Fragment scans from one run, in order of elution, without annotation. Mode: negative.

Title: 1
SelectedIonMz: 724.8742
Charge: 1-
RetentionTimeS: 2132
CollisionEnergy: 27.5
peak_mz: [51.043, 91.973, 94.069, 100.953, 106.968, 112.987, 180.974, 248.960, 357.988, 400.346, 587.559]
I: [2886, 10000, 4321, 4309, 4849, 5103, 4978, 5093, 4219, 5483, 4675]

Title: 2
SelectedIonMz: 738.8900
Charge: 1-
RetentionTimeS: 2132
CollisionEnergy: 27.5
peak_mz: [66.054, 91.974, 112.987, 384.349]
I: [2847, 10000, 3499, 3418]

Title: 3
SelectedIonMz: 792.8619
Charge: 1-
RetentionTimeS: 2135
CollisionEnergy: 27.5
peak_mz: [91.975, 112.987, 114.016, 248.961, 738.979]
I: [10000, 3914, 2534, 6201, 2483]

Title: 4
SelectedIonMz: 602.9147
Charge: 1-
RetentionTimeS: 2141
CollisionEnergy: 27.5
peak_mz: [91.976, 112.987, 147.157, 205.241, 265.033, 596.324]
I: [10000, 4932, 3901, 3442, 3528, 4341]

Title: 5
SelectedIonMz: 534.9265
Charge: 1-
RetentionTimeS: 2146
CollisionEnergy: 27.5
peak_mz: [91.976, 112.987, 180.098, 296.066]
I: [10000, 6797, 3960, 4304]

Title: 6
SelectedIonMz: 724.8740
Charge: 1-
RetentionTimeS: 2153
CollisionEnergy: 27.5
peak_mz: [76.101, 91.976, 112.987, 182.200, 543.540, 593.352, 667.529]
I: [2079, 10000, 5659, 2142, 2561, 2595, 2462]

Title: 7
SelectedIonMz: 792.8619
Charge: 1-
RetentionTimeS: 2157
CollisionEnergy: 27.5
peak_mz: [91.973, 112.987, 176.978, 248.961, 457.551, 551.605]
I: [10000, 6992, 3726, 9180, 3813, 4417]

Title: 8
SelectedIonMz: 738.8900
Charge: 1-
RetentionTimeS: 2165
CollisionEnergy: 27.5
peak_mz: [73.925, 91.976, 112.987, 161.839, 180.057, 205.205, 284.051, 285.912, 328.233, 425.385, 596.094, 725.389, 737.119]
I: [2159, 10000, 3232, 2686, 2905, 2418, 2440, 2340, 2722, 2825, 2698, 2927, 2688]

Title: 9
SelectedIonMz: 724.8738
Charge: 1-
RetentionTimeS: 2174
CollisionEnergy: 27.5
peak_mz: [91.976, 100.899, 112.987, 148.086, 164.054, 248.961, 335.337, 462.832]
I: [10000, 2837, 7017, 3049, 2729, 5098, 2683, 2800]

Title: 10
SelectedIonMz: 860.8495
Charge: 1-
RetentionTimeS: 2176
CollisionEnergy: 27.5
peak_mz: [63.026, 91.974, 99.975, 101.077, 112.987, 191.869, 248.962, 316.949, 473.139, 490.134, 556.906, 660.769, 753.478]
I: [2135, 10000, 2096, 2598, 5254, 2500, 8545, 4224, 2944, 2649, 2345, 2561, 2325]

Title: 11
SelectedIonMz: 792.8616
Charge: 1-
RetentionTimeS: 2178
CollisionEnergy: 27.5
peak_mz: [91.972, 91.978, 112.987, 163.894, 173.865, 174.981, 178.209, 248.961, 412.009]
I: [8062, 5815, 8174, 3889, 3369, 3176, 3621, 10000, 3628]

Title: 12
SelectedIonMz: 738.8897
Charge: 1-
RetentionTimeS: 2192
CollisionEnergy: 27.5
peak_mz: [91.973, 91.979, 94.997, 112.987, 136.097, 141.998, 143.096, 148.192, 347.312, 494.457, 499.815, 614.533, 735.843]
I: [10000, 8193, 4187, 4517, 4399, 4248, 3633, 3706, 4441, 4412, 4924, 4680, 4407]

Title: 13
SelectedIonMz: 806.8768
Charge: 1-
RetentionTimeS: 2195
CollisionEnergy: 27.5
peak_mz: [61.080, 91.976, 227.783, 244.245, 258.087, 308.180, 423.769]
I: [1949, 10000, 2277, 2491, 2380, 2201, 2898]

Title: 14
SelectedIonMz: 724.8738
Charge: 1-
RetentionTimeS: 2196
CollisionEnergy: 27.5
peak_mz: [80.888, 82.992, 91.974, 112.987, 248.961, 522.296, 679.426]
I: [2737, 2827, 10000, 3362, 4338, 3169, 5044]

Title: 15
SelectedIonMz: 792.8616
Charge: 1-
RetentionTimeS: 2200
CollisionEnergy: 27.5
peak_mz: [91.973, 91.979, 112.987, 158.083, 248.962, 337.375, 514.915, 602.483, 645.953]
I: [10000, 7896, 6821, 4470, 8970, 4602, 4082, 4749, 4919]

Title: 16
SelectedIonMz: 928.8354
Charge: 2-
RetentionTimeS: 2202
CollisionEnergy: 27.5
peak_mz: [170.271, 172.655, 180.974, 185.436, 212.382, 248.961, 264.891, 304.726, 316.948, 330.326, 331.459, 368.668, 384.936, 391.296, 452.924, 996.772, 1568.881, 1736.656]
I: [505, 522, 1821, 468, 631, 10000, 591, 579, 7676, 659, 758, 719, 4727, 656, 1542, 771, 898, 905]

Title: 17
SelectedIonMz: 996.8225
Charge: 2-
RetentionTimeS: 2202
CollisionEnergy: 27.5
peak_mz: [147.334, 174.464, 175.573, 180.974, 183.195, 187.099, 215.338, 236.664, 248.961, 287.495, 316.948, 328.201, 384.936, 385.907, 452.922, 520.912, 1083.101, 1356.791, 1425.400, 1585.933]
I: [389, 414, 428, 1805, 423, 447, 572, 493, 10000, 505, 9712, 545, 5312, 703, 3970, 1766, 808, 844, 790, 865]

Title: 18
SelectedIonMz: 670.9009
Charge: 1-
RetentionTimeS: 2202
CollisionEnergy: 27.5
peak_mz: [73.888, 76.935, 91.973, 91.979, 102.053, 112.987, 118.131, 141.951, 309.111]
I: [3325, 3489, 10000, 8052, 3110, 7993, 3989, 4194, 4302]

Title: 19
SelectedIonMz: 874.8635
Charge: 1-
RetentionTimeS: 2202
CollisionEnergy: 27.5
peak_mz: [67.077, 70.029, 83.107, 91.976, 106.106, 112.987, 248.961, 316.947, 374.818, 410.255, 490.746]
I: [1464, 1411, 1764, 10000, 1835, 7012, 6113, 3010, 1753, 1996, 1721]

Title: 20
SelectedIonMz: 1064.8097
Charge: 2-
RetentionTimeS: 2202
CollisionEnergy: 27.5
peak_mz: [180.974, 208.440, 218.823, 248.961, 267.805, 316.948, 349.738, 384.936, 404.665, 452.923, 520.913, 562.835, 588.902, 656.887, 2026.072]
I: [1760, 671, 773, 10000, 830, 8677, 784, 7539, 1049, 4697, 1835, 1069, 2106, 1322, 1192]

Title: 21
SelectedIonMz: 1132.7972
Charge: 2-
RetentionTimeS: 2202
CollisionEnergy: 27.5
peak_mz: [155.692, 157.207, 162.091, 180.974, 246.969, 248.961, 248.981, 275.646, 316.949, 384.936, 423.576, 452.923, 520.625, 520.913, 528.492, 544.972, 588.900, 724.872, 1566.277]
I: [816, 930, 771, 1250, 1083, 9087, 1100, 1186, 10000, 7510, 1477, 5845, 1266, 4531, 1329, 1270, 3958, 1278, 1786]

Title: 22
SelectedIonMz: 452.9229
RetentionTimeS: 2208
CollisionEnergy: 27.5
peak_mz: [91.973, 91.980, 112.987, 180.974]
I: [7964, 3210, 10000, 2163]

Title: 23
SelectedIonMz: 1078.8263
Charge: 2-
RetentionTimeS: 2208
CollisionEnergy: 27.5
peak_mz: [166.405, 180.974, 224.536, 248.962, 316.949, 388.906, 401.687, 495.819, 559.394, 745.502, 1092.660, 1494.623, 1705.710, 1790.976]
I: [3398, 5947, 4600, 10000, 9521, 4241, 4717, 5112, 4834, 5962, 5928, 6733, 7217, 6943]

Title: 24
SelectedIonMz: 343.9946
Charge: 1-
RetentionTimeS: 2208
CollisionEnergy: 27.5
peak_mz: [91.977, 157.996, 256.016, 279.033, 289.035, 300.006, 343.997]
I: [4836, 2817, 8701, 2510, 2905, 10000, 8105]

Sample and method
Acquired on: Thermo Q Exactive Orbitrap
Study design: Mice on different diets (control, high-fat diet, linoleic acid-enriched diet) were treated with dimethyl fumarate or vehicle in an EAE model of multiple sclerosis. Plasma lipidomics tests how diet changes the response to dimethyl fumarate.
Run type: pooled QC
Run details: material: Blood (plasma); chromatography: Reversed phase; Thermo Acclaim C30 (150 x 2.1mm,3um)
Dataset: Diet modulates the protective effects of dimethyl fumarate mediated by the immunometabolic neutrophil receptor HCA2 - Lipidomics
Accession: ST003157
